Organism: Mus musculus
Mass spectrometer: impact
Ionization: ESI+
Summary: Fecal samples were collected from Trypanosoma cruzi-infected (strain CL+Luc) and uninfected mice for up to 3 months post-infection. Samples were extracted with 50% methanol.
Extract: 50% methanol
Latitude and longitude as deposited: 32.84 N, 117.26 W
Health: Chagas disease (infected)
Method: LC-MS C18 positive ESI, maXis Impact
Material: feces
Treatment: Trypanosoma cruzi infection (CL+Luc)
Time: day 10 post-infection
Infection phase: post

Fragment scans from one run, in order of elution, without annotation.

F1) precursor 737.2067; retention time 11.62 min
mz,intensity
117.0945,76
402.2643,80
409.2706,96
431.2812,100
438.2903,92
447.2961,78
460.3037,93
467.3116,86
489.3224,91
496.3336,75
505.3375,67
518.3454,77
679.4623,77
723.4869,79

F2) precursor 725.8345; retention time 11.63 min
mz,intensity
380.2490,4
389.2531,5
409.2692,7
438.2904,8
438.7926,4
447.2943,7
467.3109,7
496.3316,7
505.3358,6
525.3529,5
563.3787,5
621.4199,6
679.4611,7
725.8339,100

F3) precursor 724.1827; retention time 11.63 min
mz,intensity
117.0948,58
389.2536,68
409.2699,87
438.2905,86
447.2950,87
467.3105,100
467.8140,51
496.3328,90
505.3353,85
525.3543,64
563.3774,72
621.4194,74
679.4602,91
721.1625,71

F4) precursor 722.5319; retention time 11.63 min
mz,intensity
117.0948,49
380.2498,54
389.2537,58
409.2690,88
438.2903,100
447.2952,87
467.3109,92
496.3313,82
505.3369,66
525.3535,66
563.3771,60
621.4198,66
679.4619,73
720.8268,51

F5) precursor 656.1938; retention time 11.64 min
mz,intensity
117.0950,5
438.2899,4
453.2939,5
468.3018,4
475.3043,4
482.3065,3
489.3264,4
540.3552,4
541.3553,5
577.3799,3
652.6906,6
652.9381,8
653.1883,6
656.1920,100

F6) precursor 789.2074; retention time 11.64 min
mz,intensity
117.0946,5
388.2455,4
409.2694,4
438.2922,4
446.2881,4
447.2943,5
475.3105,5
496.3339,4
533.3486,4
563.3779,3
740.1710,4
740.5121,7
740.8412,4
789.2100,100

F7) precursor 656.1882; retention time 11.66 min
mz,intensity
233.1764,3
395.2528,3
409.2699,5
424.2739,3
431.2775,3
467.3079,3
496.3299,4
563.3654,3
569.3745,4
576.3928,3
652.6888,4
652.9324,5
653.1913,3
656.1902,100

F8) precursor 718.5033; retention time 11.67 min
mz,intensity
117.0942,70
175.1353,63
380.2491,50
389.2524,74
409.2667,71
438.2886,91
447.2930,100
467.3098,85
496.3299,70
505.3341,78
525.3522,57
563.3737,65
621.4163,74
679.4575,71

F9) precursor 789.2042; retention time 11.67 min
mz,intensity
117.0946,4
175.1362,3
409.2696,3
417.2655,3
438.2899,4
446.2846,4
475.3087,3
504.3289,4
505.3339,3
621.4175,3
679.4625,3
740.1776,3
740.5040,4
789.2053,100

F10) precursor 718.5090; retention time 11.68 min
mz,intensity
117.0955,81
175.1364,56
380.2505,57
389.2540,79
409.2696,83
438.2916,100
447.2962,96
467.3126,84
496.3322,83
505.3380,85
525.3530,62
563.3805,74
621.4207,67
679.4638,77

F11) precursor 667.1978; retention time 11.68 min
mz,intensity
175.1378,5
226.9534,5
409.2719,7
438.2896,8
447.2972,7
460.3023,4
467.3115,11
496.3316,5
505.3318,5
525.3539,7
554.3732,8
554.8813,4
583.3966,5
667.1997,100

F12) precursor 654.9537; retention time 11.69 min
mz,intensity
366.2353,59
380.2500,76
395.2559,81
409.2755,88
424.2708,65
438.2867,100
467.3116,96
496.3355,77
505.3371,65
525.3614,84
525.8524,58
652.4345,97
652.6911,69
652.9404,89

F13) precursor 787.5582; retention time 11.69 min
mz,intensity
117.0953,100
175.1376,90
388.2471,71
409.2714,73
438.2917,90
467.3102,85
475.3091,83
504.3308,98
505.3351,75
533.3510,98
679.4677,75
737.5033,71
740.1760,74
740.5079,87

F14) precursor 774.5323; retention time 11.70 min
mz,intensity
117.0952,5
409.2701,6
424.2744,5
438.2917,5
453.2976,6
467.3142,5
482.3177,5
496.3351,5
540.3621,5
725.5037,10
725.8357,14
726.1713,8
755.1843,5
774.5349,100

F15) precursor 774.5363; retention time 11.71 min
mz,intensity
117.0963,5
409.2724,5
424.2771,4
438.2954,5
453.2987,6
467.3145,5
482.3229,4
511.3412,5
540.3620,4
725.5060,8
725.8391,12
726.1744,7
726.5040,4
774.5382,100

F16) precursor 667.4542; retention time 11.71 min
mz,intensity
117.0955,9
226.9570,7
380.2510,7
389.2537,6
409.2721,10
438.2927,9
447.2882,8
467.3122,8
467.8167,8
496.3348,8
525.3536,13
554.3737,6
583.3986,7
667.4534,100

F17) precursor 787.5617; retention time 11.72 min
mz,intensity
99.0850,65
117.0957,85
157.1268,62
175.1378,67
409.2716,62
438.2924,100
446.2900,77
447.2986,65
467.3140,65
475.3111,82
504.3350,75
505.3387,65
533.3522,72
740.5168,88

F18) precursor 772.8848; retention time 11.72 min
mz,intensity
117.0953,51
438.2959,44
447.2962,34
453.2976,42
467.3143,44
482.3177,39
679.4638,34
709.4776,35
725.5078,73
725.8387,100
726.1733,62
769.5303,57
769.8672,73
770.2013,44

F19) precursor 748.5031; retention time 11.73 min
mz,intensity
725.5049,95
725.8395,100
726.1740,66
726.5079,38
726.8438,14
727.1755,5
744.8501,20
745.1840,24
745.5186,18
745.8474,7
746.1909,5

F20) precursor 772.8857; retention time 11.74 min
mz,intensity
117.0957,43
438.2938,46
467.3140,46
511.3376,44
540.3589,38
679.4644,37
709.4752,37
725.5060,83
725.8372,100
726.1749,74
726.5071,40
769.5252,44
769.8633,45
770.1970,46

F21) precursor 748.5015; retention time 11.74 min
mz,intensity
725.5037,82
725.8381,100
726.1718,70
726.5074,36
726.8428,14
727.1768,4
744.8499,21
745.1842,31
745.5201,21
745.8561,9
746.1852,5

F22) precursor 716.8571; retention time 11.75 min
mz,intensity
117.0958,50
175.1369,51
409.2717,54
438.2925,52
447.2959,52
467.3141,56
496.3343,42
505.3369,46
563.3811,38
621.4235,41
714.4825,75
714.7341,100
714.9813,87
715.2360,66

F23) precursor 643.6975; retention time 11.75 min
mz,intensity
117.0951,36
438.2948,43
439.2838,31
447.2916,38
483.3156,37
496.3333,38
512.3402,31
525.3583,48
554.3783,37
640.4125,85
640.9158,58
641.4307,100
641.6857,40
641.9321,35

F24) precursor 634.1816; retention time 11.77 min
mz,intensity
90.9826,3
158.9696,8
226.9561,21
438.2936,4
467.3062,3
489.3239,4
511.3438,3
533.3546,4
630.6768,5
630.9241,4
631.1776,4
631.4069,9
632.4222,4
634.1824,100

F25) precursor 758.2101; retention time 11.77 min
mz,intensity
117.0963,15
175.1378,15
447.2986,13
460.3051,13
489.3259,16
740.1835,34
740.5164,29
740.8495,14
754.8536,77
755.1910,100
755.5236,67
755.8588,39
756.1954,16
756.5070,14

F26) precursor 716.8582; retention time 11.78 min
mz,intensity
117.0959,34
175.1377,34
389.2552,38
409.2735,31
438.2943,50
447.2958,45
467.3149,42
496.3374,31
505.3421,40
621.4251,29
714.4847,62
714.7315,100
714.9846,86
715.2344,58

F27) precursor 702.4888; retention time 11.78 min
mz,intensity
117.0955,67
175.1365,43
226.9561,100
380.2497,43
409.2733,49
438.2940,40
447.2933,45
467.3158,45
679.4605,42
699.4667,47
699.9728,71
700.2214,59
700.4685,70
702.4906,56

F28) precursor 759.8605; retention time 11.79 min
mz,intensity
117.0960,5
431.2863,5
438.2924,6
447.2969,4
460.3046,4
467.3141,6
489.3259,4
496.3336,4
518.3486,4
547.3697,4
740.1774,9
740.5132,11
740.8466,6
759.8593,100

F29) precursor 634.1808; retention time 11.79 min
mz,intensity
90.9808,3
158.9697,8
226.9568,18
424.2850,3
438.2907,4
447.2996,3
519.3369,6
525.3483,4
554.3732,4
630.6785,4
630.9283,3
631.4068,6
632.4156,3
634.1806,100

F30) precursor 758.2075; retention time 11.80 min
mz,intensity
117.0963,26
431.2840,29
433.2827,26
438.2927,25
447.2947,28
467.3140,26
518.3508,32
737.5020,28
740.1766,36
740.5116,39
754.8533,90
755.1866,100
755.5236,60
755.8641,30

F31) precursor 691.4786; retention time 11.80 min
mz,intensity
115.0809,25
117.0952,45
446.2888,23
467.3145,28
475.3089,22
496.3433,22
525.3516,26
533.3548,24
554.3725,24
688.9650,80
689.2131,82
689.4604,100
689.7161,38
689.9680,23

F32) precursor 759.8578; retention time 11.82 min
mz,intensity
117.0945,4
402.2621,4
409.2686,4
431.2827,5
438.2921,4
460.3062,5
467.3096,5
489.3239,5
518.3462,5
547.3669,4
740.1741,6
740.5110,4
740.8402,4
759.8588,100

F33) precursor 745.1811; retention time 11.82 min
mz,intensity
117.0955,7
389.2533,6
409.2692,7
438.2932,8
447.2950,8
467.3128,11
496.3350,7
725.5004,52
725.8356,54
726.1693,30
726.5040,14
737.5062,7
741.5137,11
745.1828,100

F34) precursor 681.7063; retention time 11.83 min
mz,intensity
133.0895,5
381.2405,5
410.2565,5
447.2940,5
475.3078,5
497.3204,5
667.1943,7
667.4474,6
678.2082,21
678.4550,27
678.7090,18
678.9530,7
679.4596,7
681.7101,100

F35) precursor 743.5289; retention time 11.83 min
mz,intensity
409.2674,6
438.2927,8
467.3118,6
496.3351,6
725.5004,26
725.8364,29
726.1703,14
726.5041,6
737.5020,6
740.1749,68
740.5104,100
740.8446,68
741.1796,35
741.5164,14

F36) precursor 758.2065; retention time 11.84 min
mz,intensity
117.0947,67
402.2614,63
409.2694,67
431.2833,73
438.2896,74
460.3034,66
467.3093,95
489.3232,100
518.3464,66
679.4642,73
737.5025,68
754.8527,68
755.1898,77
755.5181,67

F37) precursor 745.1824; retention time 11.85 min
mz,intensity
380.2469,6
389.2528,6
409.2708,8
438.2899,9
447.2952,7
467.3129,9
496.3316,8
725.4993,27
725.8350,26
726.1673,16
726.5023,7
737.5056,6
741.5126,6
745.1809,100

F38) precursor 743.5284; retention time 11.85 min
mz,intensity
409.2687,10
438.2908,13
467.3116,13
496.3319,10
525.3521,10
725.4982,25
725.8344,24
726.1666,14
737.5009,11
740.1757,65
740.5083,100
740.8450,64
741.1791,29
741.5091,14

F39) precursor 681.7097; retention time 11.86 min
mz,intensity
117.0949,5
439.2814,6
446.2934,5
468.3027,5
475.3080,5
526.3492,5
562.3716,5
667.1974,5
678.2089,14
678.4532,18
678.7123,9
678.9576,7
679.4568,6
681.7089,100

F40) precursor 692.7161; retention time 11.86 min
mz,intensity
381.2390,5
409.2695,7
431.2841,5
439.2870,4
453.2927,6
467.3138,7
496.3350,6
496.8315,5
555.3705,5
613.4109,5
689.2134,5
689.4593,9
689.7061,5
692.7153,100

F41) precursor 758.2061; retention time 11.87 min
mz,intensity
117.0952,84
175.1374,69
402.2621,79
431.2820,91
433.2806,70
438.2896,99
447.2959,76
460.3020,87
467.3113,100
489.3239,85
496.3308,88
679.4610,72
723.4875,81
737.5018,90

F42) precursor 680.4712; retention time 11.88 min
mz,intensity
115.0808,26
175.1377,28
432.2689,25
504.3343,24
554.3677,23
577.3794,21
676.9719,24
677.4111,88
677.9562,80
678.2058,100
678.4478,88
678.7106,59
678.9572,27
680.4693,31

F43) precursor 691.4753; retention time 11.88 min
mz,intensity
117.0953,68
409.2671,58
438.2921,64
438.7911,57
467.3081,46
467.8115,46
496.3352,67
533.3474,50
554.8793,47
583.4028,47
670.9534,100
688.9619,70
689.2066,57
689.4590,96

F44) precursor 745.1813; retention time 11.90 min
mz,intensity
380.2484,6
409.2683,6
438.2905,8
447.2959,7
467.3117,8
496.3330,7
505.3354,5
525.3525,6
621.4197,5
679.4622,6
725.4987,8
725.8345,7
737.5052,6
745.1824,100

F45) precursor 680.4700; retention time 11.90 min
mz,intensity
233.1770,34
389.2502,35
424.2709,24
467.3087,31
475.3129,28
511.3377,26
512.3258,25
525.3545,25
562.3638,26
677.4127,100
677.9549,58
678.2053,70
678.4496,83
678.7098,47

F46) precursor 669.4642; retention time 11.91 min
mz,intensity
117.0949,14
226.9537,28
417.2661,16
475.3082,13
497.3251,13
665.9617,25
666.2097,49
666.4574,57
666.7090,27
666.9518,71
667.1981,87
667.4508,100
667.7026,38
667.9502,22

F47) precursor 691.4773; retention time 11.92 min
mz,intensity
175.1368,71
380.2469,52
438.2885,54
447.2901,56
467.3074,82
496.3292,54
525.3554,65
554.3712,65
583.3972,66
670.9558,100
671.4554,52
679.4658,61
689.4537,86
691.4694,63

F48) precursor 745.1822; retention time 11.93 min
mz,intensity
389.2546,5
409.2698,7
438.2919,8
447.2957,6
467.3127,8
496.3334,7
505.3368,5
525.3543,7
554.3749,5
621.4211,5
679.4609,5
725.8360,5
737.5043,7
745.1832,100

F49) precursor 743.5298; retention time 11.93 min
mz,intensity
117.0951,51
409.2711,69
438.2917,68
447.2956,71
467.3118,74
496.3336,70
505.3375,49
554.3744,48
563.3789,49
621.4216,52
679.4623,65
737.5034,67
740.1774,50
740.5074,100

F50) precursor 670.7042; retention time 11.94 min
mz,intensity
117.0948,3
446.2889,5
453.3026,3
475.3125,3
496.3344,4
511.3419,5
519.3390,4
533.3560,5
606.4005,4
667.1995,12
667.4465,10
667.7023,8
667.9478,5
670.7039,100

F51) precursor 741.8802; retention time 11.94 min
mz,intensity
380.2504,57
409.2693,80
438.2907,100
447.2947,78
467.3132,98
467.8134,56
496.3336,83
505.3367,64
525.3549,65
554.3753,62
621.4202,61
679.4614,66
737.5049,81
740.1763,55

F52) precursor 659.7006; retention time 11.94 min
mz,intensity
175.1356,6
388.2464,5
447.2953,5
504.3294,4
533.3541,5
540.3572,5
583.3942,4
655.9399,6
656.1915,37
656.4410,34
656.6905,28
656.9442,12
657.1929,4
659.6977,100

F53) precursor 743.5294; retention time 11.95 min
mz,intensity
389.2526,63
409.2696,79
438.2906,100
447.2951,81
467.3114,95
496.3309,95
505.3359,66
525.3529,79
554.3748,60
563.3767,62
621.4181,68
679.4622,78
737.5021,89
740.5060,75

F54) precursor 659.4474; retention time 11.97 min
mz,intensity
117.0941,5
410.2654,7
417.2693,5
453.2918,5
482.3195,6
555.3695,6
569.3823,6
645.1848,5
655.9426,24
656.1910,40
656.4420,48
656.6939,20
656.9421,12
659.4464,100

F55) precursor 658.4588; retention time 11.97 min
mz,intensity
117.0959,18
417.2650,11
424.2765,10
431.2791,11
504.3330,10
505.3275,11
526.3418,13
540.3586,15
555.3626,11
655.9400,57
656.1926,100
656.4448,90
656.6956,42
656.9440,18

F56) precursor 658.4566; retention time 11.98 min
mz,intensity
117.0956,21
424.2762,15
446.2878,15
453.2950,16
482.3135,17
511.3393,22
525.3541,16
533.3531,16
540.3591,18
655.9401,91
656.1918,96
656.4431,100
656.6931,46
656.9437,28

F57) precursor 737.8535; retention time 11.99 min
mz,intensity
117.0950,92
175.1366,57
380.2487,58
389.2525,68
409.2694,93
438.2891,100
447.2940,91
467.3116,91
496.3314,71
505.3383,67
525.3543,67
563.3779,66
621.4191,75
679.4593,81

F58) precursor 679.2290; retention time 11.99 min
mz,intensity
117.0946,27
380.2529,22
409.2699,33
438.2896,37
489.3212,22
496.3304,30
505.3335,23
547.3731,23
583.3983,22
659.4432,31
659.6882,32
659.9470,45
677.4108,100
677.4672,22

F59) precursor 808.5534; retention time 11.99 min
mz,intensity
117.0953,5
175.1381,3
380.2494,3
417.2646,3
467.3092,4
475.3068,4
504.3299,4
533.3484,4
737.5027,3
759.5244,5
759.8526,6
760.1937,4
795.5383,4
808.5548,100

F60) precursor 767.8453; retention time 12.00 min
mz,intensity
226.9543,6
482.3195,3
744.8461,96
745.1811,100
745.5155,69
745.8492,37
746.1841,15
746.5176,6
764.1902,11
764.5243,12
764.8600,10
765.0236,3
765.1913,5
765.5203,7

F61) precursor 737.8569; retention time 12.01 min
mz,intensity
117.0957,80
175.1377,66
389.2544,68
409.2715,69
438.2921,100
447.2965,90
467.3122,99
496.3349,91
505.3393,75
525.3553,76
554.3744,49
563.3793,80
621.4238,76
679.4625,75

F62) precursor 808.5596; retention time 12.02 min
mz,intensity
175.1365,5
417.2710,3
446.2945,5
447.3022,3
475.3104,4
504.3286,5
525.3552,4
533.3495,4
562.3754,5
745.1851,4
759.5285,3
759.8559,4
795.5449,4
808.5579,100

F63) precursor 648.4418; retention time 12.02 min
mz,intensity
467.8178,5
475.3114,5
489.3298,5
504.3328,6
525.3538,5
547.3654,6
554.3907,5
633.9272,5
644.9330,22
645.1873,39
645.4369,50
645.6862,26
645.9426,14
648.4427,100

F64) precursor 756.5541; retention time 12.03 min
mz,intensity
117.0950,75
175.1374,58
402.2619,72
409.2714,71
431.2820,77
433.2807,60
438.2926,100
447.2968,64
460.3046,97
467.3124,89
489.3264,96
496.3353,72
518.3469,78
737.5044,84

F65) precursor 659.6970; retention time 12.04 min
mz,intensity
175.1370,4
409.2714,3
431.2886,3
438.2874,3
447.2959,3
489.3244,4
496.3315,5
525.3559,4
533.3506,4
583.3942,3
656.1927,5
656.4457,6
656.6918,4
659.6971,100

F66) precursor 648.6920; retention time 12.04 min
mz,intensity
117.0951,5
389.2520,4
402.2655,4
424.2719,4
467.3152,4
504.3339,4
540.3600,4
645.1876,24
645.4395,19
645.6884,12
645.9379,8
646.4299,8
646.9312,4
648.6921,100

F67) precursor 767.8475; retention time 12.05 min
mz,intensity
226.9551,5
729.2380,3
744.8487,83
745.1857,100
745.5186,65
745.8529,32
746.1899,16
746.5195,6
764.1942,18
764.5284,20
764.8677,17
765.1981,9
765.2651,4
765.5204,8

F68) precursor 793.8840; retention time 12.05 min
mz,intensity
117.0956,5
157.1261,5
175.1379,5
438.2926,5
467.3148,6
482.3151,6
496.3361,5
511.3391,5
540.3580,4
737.5136,5
744.8512,9
745.1829,12
745.5198,8
793.8837,100

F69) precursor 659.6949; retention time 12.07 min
mz,intensity
389.2523,3
409.2710,4
431.2794,4
438.2926,4
467.3102,3
496.3311,3
504.3314,3
525.3505,6
547.3661,3
554.3727,3
621.4146,3
656.1899,5
656.4412,4
659.6950,100

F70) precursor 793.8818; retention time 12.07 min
mz,intensity
117.0955,6
409.2695,4
424.2750,6
438.2913,6
447.2943,5
453.2963,5
482.3149,5
496.3338,5
511.3361,6
540.3582,5
744.8417,11
745.1823,14
745.5149,8
793.8799,100

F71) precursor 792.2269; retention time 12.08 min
mz,intensity
117.0945,65
175.1370,46
395.2563,45
419.2668,46
424.2753,52
453.2980,52
467.3127,49
482.3167,72
496.3362,45
511.3424,46
744.8471,67
745.1816,100
745.5164,68
789.2076,49

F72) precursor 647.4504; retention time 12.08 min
mz,intensity
395.2565,18
409.2660,17
438.2931,16
447.2935,18
460.3048,20
496.3367,19
504.3257,17
518.3427,16
525.3561,17
548.3615,17
644.9367,65
645.1828,100
645.4354,77
645.6866,47

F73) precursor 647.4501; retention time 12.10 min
mz,intensity
117.0945,21
366.2309,23
409.2676,30
424.2731,23
431.2831,22
438.2901,24
447.2899,21
496.3307,36
554.3724,25
576.3839,21
644.9353,74
645.1824,100
645.4350,70
645.6866,43

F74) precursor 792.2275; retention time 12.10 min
mz,intensity
99.0846,74
117.0953,91
175.1378,85
395.2548,69
409.2713,62
424.2751,94
453.2974,81
467.3098,84
482.3179,82
511.3387,60
525.3542,60
744.8489,85
745.1755,100
745.5156,96

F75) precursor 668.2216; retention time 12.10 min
mz,intensity
175.1359,34
226.9549,59
438.2922,35
467.3083,53
496.3294,37
525.3516,41
554.3723,42
563.3666,44
621.4089,44
648.4383,46
648.6896,39
665.9565,57
666.2067,100
666.4574,97

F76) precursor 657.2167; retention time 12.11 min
mz,intensity
117.0954,53
157.1264,59
175.1365,57
380.2506,60
409.2699,61
438.2878,77
447.2946,61
461.2950,52
467.3130,99
489.3239,74
496.3366,100
525.3519,77
583.3963,52
621.4147,66

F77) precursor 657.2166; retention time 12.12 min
mz,intensity
117.0944,75
175.1371,66
367.2216,70
389.2535,65
409.2677,100
438.2914,83
447.2936,64
467.3157,74
496.3335,67
496.8326,75
518.3467,70
525.3500,64
570.3672,68
583.3907,77

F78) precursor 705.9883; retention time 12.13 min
mz,intensity
117.0951,27
175.1365,25
226.9546,30
496.3290,23
519.3428,20
692.7169,23
692.9590,20
702.7308,26
703.2280,37
703.4726,67
703.7217,100
703.9716,73
704.2267,49
704.4795,50

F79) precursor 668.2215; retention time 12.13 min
mz,intensity
380.2507,52
409.2704,46
431.2827,46
438.2906,65
447.2963,59
467.3080,63
525.3513,66
554.3707,58
621.4107,57
648.6891,55
648.9385,47
665.9548,56
666.2065,100
666.4567,88

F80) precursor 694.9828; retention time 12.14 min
mz,intensity
409.2723,13
467.3112,18
554.3728,13
613.4089,14
681.4531,14
681.7083,19
691.4697,14
691.7310,21
691.9761,20
692.4641,72
692.7152,100
692.9690,86
693.2160,47
693.4661,25

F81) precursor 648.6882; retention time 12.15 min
mz,intensity
117.0955,6
175.1356,5
395.2545,6
409.2710,5
431.2826,5
438.2915,5
447.2944,5
461.2944,4
489.3224,5
496.3289,6
525.3558,5
583.3931,5
645.1792,5
648.6873,100

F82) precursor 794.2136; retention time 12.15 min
mz,intensity
117.0954,8
409.2693,7
424.2717,7
438.2919,6
447.2931,6
453.2937,8
467.3119,7
482.3173,6
496.3331,6
511.3360,7
540.3596,6
744.8428,6
745.1797,8
794.2142,100

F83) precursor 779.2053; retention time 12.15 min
mz,intensity
117.0942,10
175.1361,7
380.2487,5
409.2683,6
431.2823,6
438.2882,6
447.2937,5
467.3113,6
496.3348,5
518.3437,7
525.3560,5
759.5243,6
759.8553,7
779.2040,100

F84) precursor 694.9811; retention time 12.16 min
mz,intensity
117.0937,24
438.2917,17
468.3012,19
554.3771,19
621.4268,17
691.4644,17
691.7246,23
691.9753,37
692.4651,72
692.7132,100
692.9661,98
693.2136,43
693.4630,23
694.9719,17

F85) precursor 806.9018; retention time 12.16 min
mz,intensity
99.0836,61
115.0798,44
117.0950,100
157.1238,47
175.1357,68
215.1474,44
438.2875,47
447.2934,58
475.3058,57
504.3247,44
525.3473,52
679.4564,64
753.4958,52
795.5473,50

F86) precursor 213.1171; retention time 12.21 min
mz,intensity
132.0684,3
173.0988,16
213.1166,100

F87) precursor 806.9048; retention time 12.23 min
mz,intensity
117.0949,60
157.1262,77
175.1390,59
313.2016,67
388.2437,72
409.2670,72
446.2869,59
453.2975,57
467.3057,100
475.3072,64
482.3184,61
607.4059,62
695.4529,52
795.5344,68

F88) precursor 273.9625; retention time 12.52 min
mz,intensity
84.9658,85
156.8963,28
158.9333,25
164.9219,29
174.9059,85
176.9440,21
182.9311,17
192.9185,100
194.9564,19
204.9414,16
210.9290,77
228.9377,21
228.9687,16
234.9588,44
